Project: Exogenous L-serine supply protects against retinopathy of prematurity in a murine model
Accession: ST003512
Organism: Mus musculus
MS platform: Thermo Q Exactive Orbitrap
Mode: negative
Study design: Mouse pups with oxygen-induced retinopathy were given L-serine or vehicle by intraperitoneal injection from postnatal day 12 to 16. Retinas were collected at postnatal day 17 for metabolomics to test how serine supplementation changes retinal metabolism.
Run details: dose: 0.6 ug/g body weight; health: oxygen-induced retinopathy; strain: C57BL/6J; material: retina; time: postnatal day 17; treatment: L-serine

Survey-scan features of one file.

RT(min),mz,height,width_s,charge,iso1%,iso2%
5.22,135.030,3.3e4,7,-,-,-
5.22,336.897,2.4e4,47,-,-,-
5.22,165.974,2.0e4,17,-,-,-
5.22,310.901,1.4e4,31,-,-,-
5.22,513.164,1.3e4,28,-,-,-
5.22,401.077,1.3e4,23,-,-,-
5.22,136.006,1.3e4,15,-,-,-
5.22,99.007,1.2e4,33,-,-,-
5.24,116.927,7.5e4,80,-,-,-
5.24,106.020,6.9e4,12,-,-,-
5.24,232.923,5.4e4,33,-,-,-
5.24,194.867,4.5e4,49,-,-,-
5.24,117.019,4.3e4,23,-,-,-
5.24,115.075,2.4e4,14,-,-,-
5.24,169.016,1.4e4,14,-,-,-
5.24,499.148,1.4e4,19,-,-,-
5.26,105.935,7.2e4,50,-,-,-
5.26,194.904,4.1e4,76,-,-,-
5.26,173.956,3.8e4,36,-,-,-
5.26,72.992,2.3e4,22,-,-,-
5.26,292.890,2.2e4,20,-,-,-
5.26,212.833,1.7e4,56,-,-,-
5.26,163.017,1.6e4,14,-,-,-
5.29,196.865,3.5e4,48,-,-,-
5.29,107.933,3.2e4,50,-,-,-
5.29,172.006,2.2e4,7,-,-,-
5.29,203.833,1.2e4,19,-,-,-
5.29,134.972,1.1e4,20,-,-,-
5.31,194.938,3.1e4,50,-,-,-
5.31,186.112,1.4e4,30,-,-,-
5.31,156.943,1.3e4,50,-,-,-
5.33,106.020,7.4e4,7,-,-,-
5.33,106.060,6.8e4,15,-,-,-
5.33,107.015,2.5e4,8,-,-,-
5.33,214.831,1.5e4,48,-,-,-
5.33,232.118,1.2e4,12,-,-,-
5.36,159.885,2.5e4,7,-,-,-
5.38,248.892,9.0e4,5,-,-,-
5.38,186.904,2.7e4,7,-,-,-
5.40,250.891,4.2e4,5,-,-,-
5.44,150.919,2.8e4,16,-,-,-
5.44,152.918,1.5e4,15,-,-,-
5.47,290.062,4.7e4,19,-,-,-
5.47,209.948,4.0e4,9,-,-,-
5.47,210.924,1.8e4,10,-,-,-
5.47,222.062,1.4e4,12,-,-,-
5.49,227.066,4.6e4,22,-,-,-
5.49,99.001,2.5e4,13,-,-,-
5.49,225.925,1.5e4,9,-,-,-
5.49,121.027,1.4e4,73,-,-,-
5.49,339.926,1.2e4,14,-,-,-
5.54,208.926,5.3e4,15,-,-,-
5.54,252.087,2.0e4,23,-,-,-
5.54,120.993,1.3e4,9,-,-,-
5.54,162.938,1.2e4,7,-,-,-
5.54,148.905,1.2e4,20,-,-,-
5.56,106.020,7.4e4,9,-,-,-
5.56,135.988,6.6e4,16,-,-,-
5.56,235.952,4.8e4,19,-,-,-
5.56,117.019,3.8e4,9,-,-,-
5.56,313.930,2.0e4,20,-,-,-
5.56,210.924,1.8e4,9,-,-,-
5.56,163.111,1.3e4,24,-,-,-
5.56,116.958,1.3e4,37,-,-,-
5.58,87.007,2.1e4,25,-,-,-
5.60,178.952,3.1e4,21,-,-,-
5.62,176.954,4.9e4,23,-,-,-
5.62,204.999,3.5e4,273,-,-,-
5.62,146.907,2.3e4,22,-,-,-
5.62,96.019,1.2e4,65,-,-,-
5.65,153.979,1.1e4,20,-,-,-
5.67,106.059,8.0e4,14,-,-,-
5.67,135.030,4.7e4,33,-,-,-
5.69,162.980,1.8e4,18,-,-,-
5.69,174.953,1.3e4,17,-,-,-
5.73,267.885,3.6e4,30,-,-,-
5.73,87.044,3.2e4,25,-,-,-
5.73,240.088,2.1e4,25,-,-,-
5.76,265.887,4.4e4,32,-,-,-
5.76,211.014,4.0e4,21,-,-,-
5.76,274.011,1.7e4,19,-,-,-
5.76,96.984,1.4e4,26,-,-,-
5.76,90.970,1.2e4,48,-,-,-
5.78,106.020,8.3e4,22,-,-,-
5.80,72.992,2.8e4,8,-,-,-
5.82,143.045,6.7e4,22,-,-,-
5.82,499.148,1.4e4,14,-,-,-
5.82,112.058,1.3e4,10,-,-,-
5.84,379.074,3.6e4,17,-,-,-
5.84,253.074,3.3e4,23,-,-,-
5.84,401.056,2.2e4,19,-,-,-
5.84,121.028,1.6e4,36,-,-,-
5.84,440.975,1.5e4,18,-,-,-
5.84,485.132,1.3e4,17,-,-,-
5.84,252.028,1.3e4,16,-,-,-
5.84,207.011,1.2e4,70,-,-,-
5.86,82.953,1.2e4,87,-,-,-
5.88,188.985,1.4e4,22,-,-,-
5.95,191.028,6.5e4,22,-,-,-
5.95,107.015,3.1e4,8,-,-,-
5.95,88.489,1.2e4,49,-,-,-
5.95,202.107,1.2e4,17,-,-,-
5.97,456.129,8.0e4,10,1,24,-
5.97,136.018,7.8e4,20,-,-,-
5.97,106.020,7.7e4,11,-,-,-
5.97,120.019,5.8e4,129,-,-,-
5.97,188.093,3.3e4,114,-,-,-
5.97,67.029,2.8e4,21,-,-,-
5.97,112.039,2.2e4,34,-,-,-
5.97,197.966,1.7e4,36,-,-,-
5.97,84.711,1.7e4,8,-,-,-
5.97,574.952,1.4e4,9,-,-,-
5.97,254.115,1.4e4,18,-,-,-
5.97,69.917,1.4e4,16,-,-,-
5.97,221.914,1.3e4,46,-,-,-
5.97,100.681,1.2e4,41,-,-,-
5.97,448.039,1.2e4,15,-,-,-
5.97,185.065,1.1e4,10,-,-,-
5.99,117.019,5.0e4,28,-,-,-
5.99,190.016,4.8e4,19,-,-,-
5.99,237.088,4.4e4,93,-,-,-
5.99,329.084,2.9e4,18,-,-,-
6.01,399.108,6.1e4,16,-,-,-
6.01,305.976,4.0e4,24,-,-,-
6.01,178.080,1.2e4,54,-,-,-
6.03,149.034,1.2e4,46,-,-,-
6.05,106.059,9.1e4,14,-,-,-
6.05,135.030,4.4e4,12,-,-,-
6.05,107.055,3.6e4,14,-,-,-
6.05,145.059,1.3e4,38,-,-,-
6.07,160.061,4.3e4,9,-,-,-
6.07,135.043,3.7e4,19,-,-,-
6.07,288.070,3.0e4,18,-,-,-
6.07,94.996,2.0e4,27,-,-,-
6.10,199.097,1.2e4,21,-,-,-
6.10,404.032,1.2e4,19,-,-,-
6.12,135.030,4.1e4,6,-,-,-
6.12,173.008,3.5e4,15,-,-,-
6.12,134.017,2.6e4,20,-,-,-
6.12,115.039,2.4e4,21,-,-,-
6.12,167.015,1.4e4,15,-,-,-
6.14,266.088,4.9e4,11,-,-,-
6.14,93.045,4.2e4,22,-,-,-
6.14,533.184,1.7e4,16,-,-,-
6.14,197.026,1.5e4,12,-,-,-
6.14,75.007,1.3e4,67,-,-,-
6.14,185.057,1.2e4,23,-,-,-
6.16,69.008,2.4e4,34,-,-,-
6.16,165.978,2.2e4,18,-,-,-
6.16,134.074,1.8e4,6,-,-,-
6.16,84.712,1.4e4,17,-,-,-
6.16,217.108,1.2e4,67,-,-,-
6.18,101.059,8.2e4,23,-,-,-
6.18,312.998,1.9e4,21,-,-,-
6.18,167.016,1.6e4,14,-,-,-
6.18,180.012,1.3e4,20,-,-,-
6.18,223.075,1.3e4,16,-,-,-
6.20,155.008,5.1e4,19,-,-,-
6.20,124.006,3.6e4,23,-,-,-
6.20,106.979,2.0e4,18,-,-,-
6.20,339.982,1.2e4,11,-,-,-
6.24,79.956,2.0e4,22,-,-,-
6.24,249.006,1.2e4,11,-,-,-
6.26,106.059,6.6e4,12,-,-,-
6.26,106.019,6.0e4,9,-,-,-
6.26,165.977,2.9e4,18,-,-,-
6.26,187.998,1.6e4,19,-,-,-
6.28,210.043,1.7e4,22,-,-,-
6.28,79.956,1.6e4,15,-,-,-
6.35,186.041,1.4e4,31,-,-,-
6.35,233.983,1.3e4,25,-,-,-
6.37,72.992,8.6e4,5,-,-,-
6.37,99.019,6.8e4,5,-,-,-
6.37,232.923,6.2e4,23,-,-,-
6.37,96.008,5.1e4,5,-,-,-
6.37,154.941,4.7e4,29,-,-,-
6.37,179.056,4.3e4,16,-,-,-
6.37,135.030,4.0e4,14,-,-,-
6.37,114.018,3.8e4,5,-,-,-
6.37,126.029,3.4e4,13,-,-,-
6.37,84.008,3.4e4,5,-,-,-
6.37,135.018,2.1e4,18,-,-,-
6.37,94.003,2.0e4,10,-,-,-
6.37,156.939,1.9e4,7,-,-,-
6.37,136.014,1.8e4,9,-,-,-
6.37,310.901,1.3e4,15,-,-,-
6.37,180.040,1.1e4,10,-,-,-
6.41,88.039,2.7e4,26,-,-,-
6.41,281.098,2.6e4,18,-,-,-
6.41,156.943,1.3e4,27,-,-,-
6.41,234.098,1.3e4,95,-,-,-
6.41,129.031,1.2e4,14,-,-,-
6.43,392.067,5.4e4,14,-,-,-
6.43,146.081,4.2e4,24,-,-,-
6.43,437.213,3.9e4,8,-,-,-
6.43,140.985,3.5e4,16,-,-,-
6.43,240.084,3.3e4,17,-,-,-
6.43,194.938,3.1e4,27,-,-,-
6.43,292.890,1.9e4,22,-,-,-
6.43,136.006,1.5e4,20,-,-,-
